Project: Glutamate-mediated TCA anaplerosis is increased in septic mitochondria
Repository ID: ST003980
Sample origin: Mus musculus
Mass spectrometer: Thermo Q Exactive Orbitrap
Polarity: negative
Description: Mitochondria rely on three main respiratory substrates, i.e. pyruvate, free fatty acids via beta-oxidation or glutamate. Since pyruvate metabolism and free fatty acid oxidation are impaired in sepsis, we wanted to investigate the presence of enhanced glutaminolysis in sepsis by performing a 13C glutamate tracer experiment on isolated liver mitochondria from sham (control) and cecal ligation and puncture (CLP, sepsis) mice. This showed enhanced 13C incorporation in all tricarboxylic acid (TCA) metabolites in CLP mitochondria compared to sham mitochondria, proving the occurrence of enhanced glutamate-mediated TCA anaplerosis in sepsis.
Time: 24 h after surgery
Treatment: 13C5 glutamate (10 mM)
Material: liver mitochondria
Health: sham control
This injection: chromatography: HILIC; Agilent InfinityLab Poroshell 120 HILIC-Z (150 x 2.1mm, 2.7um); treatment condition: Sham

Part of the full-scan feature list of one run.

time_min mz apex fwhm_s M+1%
30.79 433.237 3.4e5 8 22
30.79 397.308 2.3e5 8 -
30.79 337.287 2.2e5 9 -
30.80 269.213 3.7e6 6 16
30.81 327.255 3.3e5 7 24
30.81 550.460 3.1e5 6 36
30.82 533.290 1.4e6 6 33
30.83 644.563 3.1e5 11 53
30.83 357.313 2.3e5 17 25
30.84 297.244 3.0e6 8 18
30.84 413.376 2.9e6 7 28
30.85 337.206 1.8e6 5 17
30.85 337.312 1.7e6 36 -
30.86 457.402 1.1e6 14 32
30.87 571.290 1.9e6 5 28
30.88 371.293 2.5e5 7 -
30.89 301.161 6.9e5 6 21
30.89 621.306 3.8e5 5 33
30.89 597.306 2.2e5 5 31
30.93 411.292 2.2e5 6 30
30.94 205.160 4.0e6 45 -
30.94 249.187 9.9e5 6 16
30.94 563.354 2.9e5 10 41
30.95 331.268 1.5e6 42 19
30.95 557.290 1.3e6 5 33
30.95 496.270 9.5e5 6 25
30.95 283.257 3.8e5 5 -
30.96 355.265 9.1e5 11 29
30.96 408.313 2.9e5 20 -
30.97 299.260 1.6e6 10 21
30.99 674.184 6.2e5 9 -
30.99 421.204 5.3e5 8 24
30.99 150.002 5.1e5 7 -
30.99 646.189 2.6e5 9 -
31.00 483.274 3.1e6 5 22
31.00 299.235 1.4e6 6 18
31.00 440.387 2.8e5 6 25
31.00 500.408 2.2e5 7 -
31.00 606.379 2.0e5 66 -
31.01 213.187 1.1e6 9 16
31.01 428.282 6.4e5 5 28
31.01 434.238 2.8e5 4 -
31.02 413.376 2.4e6 12 26
31.02 415.355 1.8e6 10 24
31.02 240.234 5.6e5 7 17
31.02 272.224 3.8e5 6 -
31.02 675.187 2.4e5 10 -
31.04 339.192 3.4e5 8 -
31.04 591.293 2.8e5 5 31
31.06 468.284 4.8e5 6 27
31.07 381.233 1.0e6 5 19
31.07 582.379 5.4e5 130 -
31.07 401.132 5.1e5 8 17
31.08 455.329 2.4e6 7 29
31.08 335.246 2.3e6 6 18
31.08 441.265 5.1e5 6 24
31.08 461.153 2.7e5 7 -
31.08 236.177 2.1e5 7 -
31.08 465.324 2.0e5 9 -
31.09 142.124 3.3e5 10 -
31.09 283.240 2.0e5 11 -
31.09 400.308 1.9e5 6 -
31.11 225.187 2.0e6 13 17
31.12 599.360 5.2e5 6 40
31.13 597.306 1.2e6 6 26
31.13 332.272 2.5e5 16 -
31.13 653.302 2.5e5 5 38
31.13 443.387 2.3e5 8 32
31.13 371.318 2.0e5 6 -
31.16 554.528 2.8e5 10 -
31.17 323.169 3.5e5 8 18
31.19 345.244 9.0e5 6 24
31.20 415.308 3.3e6 14 24
31.20 269.249 1.8e6 21 18
31.20 269.261 9.6e5 8 17
31.20 391.264 1.9e5 13 -
31.21 425.259 3.9e5 5 17
31.22 150.002 2.0e5 9 -
31.23 213.187 2.6e6 7 12
31.23 428.351 6.4e5 8 29
31.23 559.306 5.3e5 5 32
31.23 368.329 5.2e5 8 23
31.24 367.232 4.3e5 13 25
31.26 220.147 4.7e5 8 14
31.26 407.329 2.0e5 8 23
31.26 422.340 1.9e5 7 -
31.27 526.461 5.2e5 17 31
31.27 321.244 4.1e5 6 23
31.27 123.012 2.2e5 49 -
31.28 417.212 4.8e5 18 28
31.29 301.167 3.7e5 6 -
31.30 436.285 3.4e5 63 -
31.30 316.148 2.7e5 10 29
31.32 583.383 1.9e5 119 -
31.33 417.335 8.0e5 9 26
31.33 295.229 6.0e5 6 20
31.33 346.287 2.9e5 36 -
31.33 346.251 2.6e5 7 26
31.33 257.224 2.1e5 8 -
31.34 415.355 2.3e6 8 25
31.34 225.198 2.4e5 11 -
31.34 299.271 2.3e5 9 -
31.34 212.071 2.3e5 34 -
31.37 535.306 1.0e6 5 27
31.37 374.282 3.2e5 15 29
31.38 618.479 6.9e5 20 -
31.40 301.161 1.4e6 7 24
31.40 393.286 2.4e5 96 -
31.41 331.265 4.0e6 9 25
31.41 341.271 2.3e5 6 20
31.42 498.264 3.1e6 19 27
31.43 346.287 3.0e5 10 -
31.43 440.351 3.0e5 6 25
31.44 321.211 5.5e5 5 21
31.44 619.482 2.6e5 19 -
31.44 283.240 2.0e5 8 -
31.45 248.203 3.1e5 6 -
31.47 275.202 2.6e6 6 20
31.48 297.244 4.0e6 15 19
31.48 474.264 4.3e5 19 32
31.49 353.216 4.5e5 8 22
31.49 311.260 2.3e5 9 -
31.50 463.329 8.2e5 132 -
31.50 430.355 2.0e5 5 -
31.51 446.293 7.1e5 6 30
31.52 299.260 3.9e5 7 -
31.53 487.413 3.0e5 8 32
31.54 600.332 1.3e6 22 30
31.55 425.376 1.6e6 7 25
31.55 400.287 3.2e5 8 30
31.56 251.202 3.4e6 2 -
31.56 574.453 5.8e5 17 38
31.56 522.264 3.6e5 16 32
31.57 485.434 2.7e5 8 36
31.58 496.414 2.4e5 6 37
31.62 345.284 1.6e6 88 -
31.62 331.268 1.5e6 44 -
31.62 403.308 2.6e5 68 -
31.63 576.332 1.0e6 25 -
31.63 791.485 3.3e5 21 -
31.64 669.590 3.8e5 51 -
31.65 371.318 4.8e5 6 21
31.65 346.287 2.8e5 17 -
31.66 269.249 3.2e6 3 -
31.69 125.097 7.8e5 8 -
31.69 212.166 5.9e5 7 16
31.69 759.664 5.8e5 8 57
31.69 577.336 3.3e5 25 -
31.70 254.250 4.2e6 6 16
31.70 509.395 7.4e5 5 28
31.70 359.296 3.7e5 17 -
31.70 266.213 3.5e5 7 -
31.70 356.301 2.9e5 29 -
31.72 773.679 3.1e5 9 56
31.73 873.748 5.3e5 8 62
31.73 225.198 1.9e5 7 -
31.74 355.297 1.3e6 29 -
31.74 283.276 1.3e6 8 19
31.74 417.335 5.0e5 8 24
31.74 299.260 3.8e5 7 17
31.74 450.264 3.1e5 22 -
31.76 443.339 2.4e5 17 32
31.78 554.456 5.2e5 7 33
31.78 494.434 3.0e5 7 36
31.83 415.319 2.8e5 36 -
31.84 254.371 9.3e5 3 -
31.84 239.202 8.7e5 10 19
31.84 568.544 4.2e5 11 39
31.85 746.652 2.2e5 7 -
31.86 253.366 9.3e5 2 -
31.86 743.486 3.9e5 17 -
31.86 304.237 2.3e5 22 -
31.87 859.732 3.4e5 8 59
31.87 495.380 3.2e5 6 24
31.87 332.272 2.7e5 45 -
31.87 553.336 2.3e5 26 -
31.87 111.082 1.9e5 8 -
31.88 240.234 1.9e6 6 16
31.88 309.187 6.4e5 8 26
31.88 371.329 4.6e5 6 24
31.88 745.649 4.1e5 7 -
31.88 254.363 2.1e5 5 -
31.89 338.271 2.4e5 7 -
31.90 223.029 6.5e5 6 -
31.90 415.355 5.4e5 6 24
31.90 239.060 4.4e5 6 -
31.91 336.375 1.2e6 5 19
31.91 586.647 3.3e5 6 41
31.91 335.369 2.8e5 6 -
31.91 252.359 1.4e6 6 4
31.91 552.332 7.3e5 27 -
31.91 700.732 2.4e5 6 40
31.92 395.245 2.1e5 6 -
31.92 485.434 1.9e5 8 36
31.96 819.593 1.1e6 194 -
31.96 284.280 2.5e5 9 -
31.97 868.604 3.7e5 183 -
31.98 817.577 1.9e6 203 -
31.98 842.589 1.5e6 193 -
31.98 840.573 1.3e6 199 -
31.98 839.561 2.3e5 115 -
31.98 464.334 2.0e5 93 -
31.99 283.276 1.4e6 8 -
31.99 469.439 1.2e6 11 -
31.99 241.218 1.1e6 11 15
31.99 820.596 3.4e5 188 -
32.01 228.206 2.7e6 2 -
32.01 866.588 5.1e5 201 61
32.02 816.573 3.8e6 196 -
32.02 470.442 3.6e5 11 -
32.03 838.557 4.3e5 191 -
32.04 818.590 2.2e6 199 -
32.04 843.592 7.4e5 193 -
32.04 841.576 6.9e5 197 -
32.04 887.561 2.9e5 57 -
32.04 559.478 2.7e5 6 30
32.06 524.300 1.6e6 7 27
32.06 309.206 1.2e6 6 18
32.06 673.563 2.5e5 6 36
32.06 537.321 2.0e5 6 -
32.07 446.359 2.5e5 67 -
32.08 600.333 2.4e5 13 -
32.11 325.218 3.0e6 6 22
32.12 388.298 3.9e6 7 25
32.12 448.319 1.3e6 6 28
32.12 308.268 1.2e6 11 -
32.12 788.544 2.9e5 117 -
32.12 760.512 2.8e5 71 -
32.13 415.355 1.2e6 11 28
32.14 339.302 7.1e5 9 22
32.14 469.403 6.3e5 6 28
32.14 814.558 3.2e5 193 -
32.15 367.359 3.4e5 54 -
32.15 844.582 2.0e5 13 68
32.16 411.276 9.4e5 8 26
32.16 500.257 2.9e5 11 39
32.17 582.283 8.0e5 12 -
32.17 489.279 5.9e5 6 33
32.18 606.283 4.8e5 12 34
32.18 527.288 2.6e5 21 -
32.19 297.281 3.1e5 22 -
32.19 1026.558 3.0e5 11 40
32.19 435.276 3.0e5 6 -
32.19 603.443 2.4e5 3 -
32.19 633.493 2.4e5 6 44
32.19 647.508 2.2e5 5 50
32.20 383.221 6.0e5 5 24
32.20 346.287 2.8e5 24 -
32.20 583.286 2.4e5 10 -
32.20 459.328 2.2e5 14 -
32.20 747.579 2.7e5 6 -
32.21 1001.555 5.7e5 11 60
32.21 528.476 3.5e5 13 39
32.22 457.402 1.2e6 7 27
32.22 1025.554 5.5e5 11 -
32.23 524.259 2.4e5 20 -
32.24 303.234 1.2e6 31 -
32.24 355.297 1.1e6 13 23
32.24 503.288 3.5e5 22 -
32.25 359.221 4.4e5 7 23
32.25 397.381 1.9e5 7 -
32.26 977.556 2.2e5 12 -
32.27 473.284 3.2e6 5 30
32.27 844.547 2.8e5 7 48
32.27 723.578 2.2e5 10 52
32.28 478.286 4.7e5 28 -
32.28 297.244 4.3e5 9 27
32.28 304.237 2.7e5 22 -
32.28 289.218 2.0e5 6 -
32.29 820.547 2.6e5 9 -
32.29 465.306 2.6e5 11 -
32.29 500.295 2.1e5 12 -
32.30 792.574 2.4e5 110 -
32.31 125.097 5.5e5 10 -
32.31 796.548 2.8e5 13 63
32.32 254.250 2.9e6 9 16
32.32 629.356 2.8e5 28 -
32.32 759.664 2.2e5 9 -
32.32 455.387 2.0e5 13 -
32.33 500.262 2.7e5 20 35
32.33 773.679 2.5e5 7 60
32.34 1043.601 9.0e5 19 63
32.34 873.747 4.6e5 8 60
32.37 578.323 2.3e5 9 -
32.38 552.311 9.7e5 27 32
32.38 265.218 5.8e5 7 22
32.38 588.332 3.8e5 28 -
32.38 708.349 3.1e5 28 -
32.38 995.602 2.5e5 20 56
32.39 528.311 9.6e5 29 34
32.39 1019.602 7.9e5 21 52
32.39 323.154 6.1e5 7 13
32.39 612.332 4.1e5 31 41
32.40 383.176 9.6e5 7 11
32.41 327.234 6.8e5 23 22
32.41 618.478 2.4e5 18 40
32.44 578.323 2.5e5 10 -
32.44 564.332 7.3e5 33 -
32.45 684.349 2.6e5 38 -
32.46 387.276 1.6e6 7 25
32.46 489.279 3.7e5 5 28
32.47 346.287 2.6e5 12 -
32.48 299.260 7.3e5 10 21
32.48 487.413 3.4e5 11 32
32.49 578.371 2.4e5 7 -
32.50 500.299 2.0e5 9 -
32.51 504.311 2.7e6 33 -
32.52 575.456 1.9e5 16 -
32.54 820.547 3.8e5 10 50
32.54 481.333 3.2e5 8 37
32.54 387.324 1.9e5 16 -
32.55 796.548 3.7e5 10 59
32.55 212.072 2.4e5 5 -
32.55 508.447 1.9e5 7 -
32.56 772.548 7.8e5 9 -
32.56 699.578 5.3e5 11 65
32.56 253.213 4.7e5 8 18
32.56 253.225 4.2e5 10 -
32.56 574.453 4.1e5 13 -
32.56 599.509 3.8e5 10 -
32.56 267.245 1.9e5 14 -
32.57 505.314 8.1e5 35 21
32.57 554.303 2.5e5 34 -
32.57 565.336 2.1e5 32 -
32.57 469.403 2.0e5 7 37
32.59 585.493 4.3e5 11 -
32.60 253.226 4.4e5 6 -
32.60 773.551 3.2e5 10 -
32.60 253.228 1.9e5 6 -
32.61 335.221 1.1e6 10 22
32.61 507.443 4.9e5 7 -
32.61 606.379 2.3e5 32 -
32.61 411.276 2.0e5 11 -
32.62 578.324 2.3e5 9 -
32.62 863.562 2.1e5 35 -
32.64 413.376 2.5e5 12 28
32.65 763.586 2.0e5 173 -
32.66 457.402 1.1e6 7 27
32.66 660.350 6.2e5 33 -
32.67 594.343 1.9e5 30 -
32.69 346.287 2.5e5 12 -
32.71 241.218 3.3e6 10 16
32.75 445.355 1.3e6 31 26
32.75 295.265 6.3e5 16 -
32.75 355.297 6.1e5 12 22
32.75 346.287 3.2e5 3 -
32.75 661.353 2.2e5 33 -
32.76 332.272 2.7e5 15 -
32.78 346.287 2.9e5 6 -
32.78 697.439 2.5e5 56 -
32.80 761.580 1.6e6 189 49
32.80 529.464 4.0e5 32 -
32.80 864.572 3.0e5 175 -
32.81 604.463 2.7e5 16 -
32.81 844.582 2.7e5 68 -
32.81 605.465 2.2e5 31 -
32.84 369.277 6.3e5 6 22
32.84 462.335 3.8e5 6 29
32.84 142.124 2.2e5 15 -
32.85 402.314 1.2e6 5 28
32.87 327.223 1.9e6 4 -
32.87 730.552 2.5e5 5 -
32.88 327.219 6.8e5 5 20
32.88 327.214 3.2e5 2 -
32.88 487.344 2.2e5 9 -
32.89 870.561 7.2e5 7 -
32.89 411.244 2.0e5 9 -
32.90 846.562 3.4e6 7 51
32.90 773.592 1.9e6 10 47
32.90 894.561 9.6e5 7 58
32.90 72.833 9.4e5 6 -
32.90 328.226 6.1e5 4 -
32.90 72.832 5.7e5 6 -
32.90 328.247 4.4e5 7 -
32.90 72.944 4.4e5 5 -
32.90 328.223 2.6e5 3 -
32.90 72.944 2.5e5 5 -
32.91 283.244 3.5e6 8 21
32.91 677.455 1.9e6 7 47
32.91 363.210 1.5e6 7 28
32.91 673.523 1.1e6 11 55
32.91 81.810 6.4e5 8 -
32.91 301.218 3.7e5 11 -
32.91 893.151 2.8e5 95 -
32.91 325.517 2.4e5 6 -
32.91 328.964 2.4e5 6 -
32.91 229.197 2.3e5 6 -
32.91 1029.791 1.9e5 8 74
32.92 409.237 4.2e6 10 26
32.92 659.508 1.7e6 10 50
32.92 871.565 4.1e5 8 -
32.92 766.538 3.6e5 181 -
32.92 412.212 2.5e5 9 -
32.92 731.546 2.1e5 10 -
32.92 868.747 2.0e5 11 -
32.93 328.227 6.8e5 7 -
32.93 325.514 2.5e5 5 -
32.93 328.967 2.4e5 5 -
32.94 387.276 7.0e5 9 30
32.94 491.240 2.6e5 11 -
